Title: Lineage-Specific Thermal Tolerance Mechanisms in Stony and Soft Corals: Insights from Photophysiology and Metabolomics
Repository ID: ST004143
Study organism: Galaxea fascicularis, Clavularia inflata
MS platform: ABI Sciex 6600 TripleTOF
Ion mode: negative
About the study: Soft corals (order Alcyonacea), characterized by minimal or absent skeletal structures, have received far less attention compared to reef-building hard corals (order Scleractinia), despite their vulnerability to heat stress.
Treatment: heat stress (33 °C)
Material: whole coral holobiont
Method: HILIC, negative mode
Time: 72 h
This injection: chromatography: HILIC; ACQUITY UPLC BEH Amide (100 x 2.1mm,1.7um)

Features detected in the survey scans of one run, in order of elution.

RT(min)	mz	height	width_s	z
2.21	545.286	2.7e3	23	-
2.21	971.698	2.2e3	4	-
2.21	438.287	2.1e3	19	-
2.22	1015.559	1.9e4	6	1
2.22	968.715	1.3e4	6	1
2.22	871.606	3.2e3	5	-
2.22	819.581	3.2e3	3	-
2.22	681.287	2.4e3	4	-
2.23	230.139	2.2e3	8	-
2.24	774.540	2.6e4	4	1
2.24	543.277	1.7e4	10	-
2.24	912.562	8.3e3	7	-
2.24	848.577	8.0e3	5	1
2.24	907.562	7.2e3	4	-
2.24	758.493	7.1e3	5	1
2.24	876.604	6.1e3	8	-
2.24	767.535	5.1e3	3	-
2.24	265.111	3.8e3	12	-
2.24	978.561	2.4e3	5	-
2.24	806.594	2.3e3	4	-
2.25	880.631	3.3e4	4	1
2.25	892.602	2.1e4	4	1
2.25	904.588	1.7e4	4	1
2.25	942.571	1.6e4	5	1
2.25	822.560	1.3e4	8	1
2.25	939.587	8.3e3	3	-
2.25	309.133	7.3e3	22	-
2.25	765.551	5.5e3	10	-
2.25	924.651	3.3e3	6	-
2.25	910.640	2.9e3	4	-
2.25	927.575	2.2e3	9	-
2.25	185.154	1.7e3	16	-
2.26	535.301	2.1e4	11	1
2.26	894.613	1.6e4	6	1
2.26	822.565	1.5e4	8	1
2.26	921.555	1.3e4	18	1
2.26	941.574	9.9e3	7	-
2.26	969.518	9.6e3	5	1
2.26	748.148	8.2e3	4	1
2.26	928.584	7.4e3	4	-
2.26	836.578	5.3e3	4	-
2.26	890.589	4.2e3	5	1
2.26	746.141	3.3e3	4	1
2.26	884.551	3.3e3	6	-
2.26	610.330	2.8e3	3	-
2.26	560.303	2.5e3	13	-
2.26	981.614	2.3e3	3	-
2.28	734.509	1.5e4	4	1
2.28	793.545	7.4e3	2	-
2.28	899.619	6.5e3	7	-
2.28	872.581	6.5e3	6	1
2.28	822.433	4.6e3	5	1
2.28	508.301	4.3e3	4	-
2.28	785.506	3.5e3	6	-
2.28	884.534	2.5e3	4	-
2.28	983.621	2.4e3	6	1
2.29	914.540	2.4e4	6	1
2.29	902.572	2.1e4	3	1
2.29	913.555	1.4e4	4	-
2.29	720.206	1.2e4	4	1
2.29	911.566	1.2e4	7	-
2.29	903.570	9.6e3	5	-
2.29	955.597	9.4e3	4	1
2.29	900.556	9.1e3	4	1
2.29	1070.647	4.8e3	4	-
2.29	863.570	3.8e3	6	-
2.29	760.510	3.6e3	4	-
2.29	970.580	2.9e3	4	-
2.29	968.591	2.6e3	5	-
2.29	408.176	2.4e3	18	-
2.30	809.578	1.1e4	5	-
2.30	681.482	1.0e4	4	1
2.30	791.540	9.8e3	3	-
2.30	730.464	8.2e3	4	1
2.30	896.527	7.7e3	4	-
2.30	823.955	5.3e3	4	1
2.30	926.574	4.6e3	6	-
2.30	709.509	4.3e3	6	1
2.30	949.553	4.0e3	4	1
2.30	940.595	3.0e3	7	-
2.30	718.196	2.8e3	4	-
2.30	763.518	2.6e3	4	-
2.30	636.422	2.4e3	4	-
2.30	619.370	2.1e3	4	-
2.30	883.549	1.9e3	4	-
2.30	1106.625	1.8e3	3	-
2.31	810.564	1.8e4	5	1
2.31	738.531	1.8e4	4	-
2.31	628.430	1.7e4	8	1
2.31	768.540	1.5e4	5	-
2.31	521.285	1.3e4	11	-
2.31	765.521	1.2e4	3	-
2.31	671.509	1.0e4	16	1
2.31	707.497	9.9e3	4	1
2.31	836.556	9.4e3	4	-
2.31	784.558	9.0e3	4	-
2.31	908.595	8.5e3	3	-
2.31	283.128	6.6e3	10	-
2.31	641.498	5.8e3	8	1
2.31	679.467	4.9e3	4	-
2.31	782.534	4.8e3	3	-
2.31	694.474	4.1e3	3	-
2.31	696.490	3.7e3	4	-
2.31	705.480	3.1e3	6	1
2.31	821.947	2.9e3	3	-
2.31	750.155	2.9e3	3	-
2.31	741.501	2.5e3	5	-
2.31	644.425	2.2e3	8	-
2.31	572.368	2.2e3	7	-
2.32	197.030	6.9e3	11	-
2.32	928.573	3.3e3	2	-
2.32	159.029	2.6e3	12	-
2.32	887.613	2.2e3	6	-
2.32	965.546	2.0e3	6	-
2.33	842.585	3.4e4	6	1
2.33	872.625	6.7e3	7	-
2.33	835.589	6.4e3	5	-
2.33	112.040	4.3e3	6	-
2.33	222.087	1.7e3	4	-
2.34	833.589	3.1e4	4	-
2.34	766.535	1.5e4	6	1
2.34	740.513	1.1e4	5	1
2.34	594.359	6.6e3	11	1
2.34	848.589	4.4e3	3	-
2.34	347.134	4.1e3	7	-
2.34	698.508	4.0e3	3	-
2.34	770.562	3.7e3	3	-
2.34	522.289	3.5e3	11	-
2.34	756.581	3.4e3	3	-
2.34	700.524	2.3e3	5	-
2.34	660.506	2.2e3	6	-
2.34	234.087	2.2e3	6	-
2.34	965.498	2.0e3	5	-
2.34	479.276	2.0e3	7	-
2.34	683.499	2.0e3	3	-
2.34	341.079	1.7e3	3	-
2.35	646.442	1.8e4	8	1
2.35	613.227	1.5e4	4	1
2.35	807.580	1.1e4	4	-
2.35	600.399	1.1e4	12	1
2.35	808.584	1.1e4	3	-
2.35	821.569	1.0e4	5	-
2.35	728.551	6.6e3	4	-
2.35	593.353	5.0e3	3	-
2.35	673.490	3.7e3	28	1
2.35	737.496	3.2e3	4	-
2.35	874.601	3.1e3	8	-
2.35	732.477	2.3e3	6	-
2.35	649.459	1.9e3	6	-
2.36	353.232	2.6e4	20	1
2.36	162.022	1.2e4	6	-
2.36	480.306	6.9e3	11	-
2.36	945.521	5.5e3	4	-
2.36	630.445	5.3e3	10	1
2.36	742.534	5.2e3	3	1
2.36	896.555	2.8e3	3	-
2.37	483.268	1.1e4	15	1
2.37	494.321	7.9e3	4	1
2.37	582.373	6.7e3	10	1
2.37	609.183	6.0e3	12	1
2.37	786.532	5.9e3	4	-
2.37	245.092	4.4e3	10	-
2.37	716.521	3.8e3	3	-
2.37	669.491	2.9e3	6	-
2.37	695.198	2.4e3	10	-
2.37	730.567	2.3e3	4	-
2.37	287.070	2.1e3	4	-
2.37	281.087	2.0e3	6	-
2.38	541.262	1.6e4	8	1
2.38	702.456	1.0e4	7	1
2.38	618.409	9.7e3	10	-
2.38	784.543	9.2e3	5	-
2.38	604.258	6.5e3	5	1
2.38	239.061	2.9e3	10	-
2.39	648.454	8.5e3	8	-
2.39	577.244	6.0e3	8	-
2.39	1016.664	3.7e3	3	-
2.39	161.968	3.7e3	12	-
2.39	875.599	1.8e3	7	-
2.40	1147.586	2.0e4	5	1
2.40	670.212	1.1e4	3	1
2.40	770.495	1.1e4	4	1
2.40	623.359	5.5e3	6	-
2.40	606.272	4.4e3	5	-
2.40	637.279	4.3e3	8	-
2.40	569.397	3.8e3	6	-
2.40	621.278	2.3e3	5	-
2.41	738.337	1.9e4	6	1
2.41	430.133	1.6e4	5	1
2.41	626.342	6.0e3	11	-
2.41	141.017	5.2e3	10	-
2.41	245.044	4.2e3	4	-
2.41	579.250	4.2e3	10	-
2.41	270.063	2.7e3	4	-
2.41	60.017	2.6e3	40	-
2.41	236.991	2.5e3	8	-
2.41	640.258	2.1e3	7	-
2.41	174.992	1.9e3	6	-
2.41	257.045	1.8e3	3	-
2.42	254.069	3.1e4	6	1
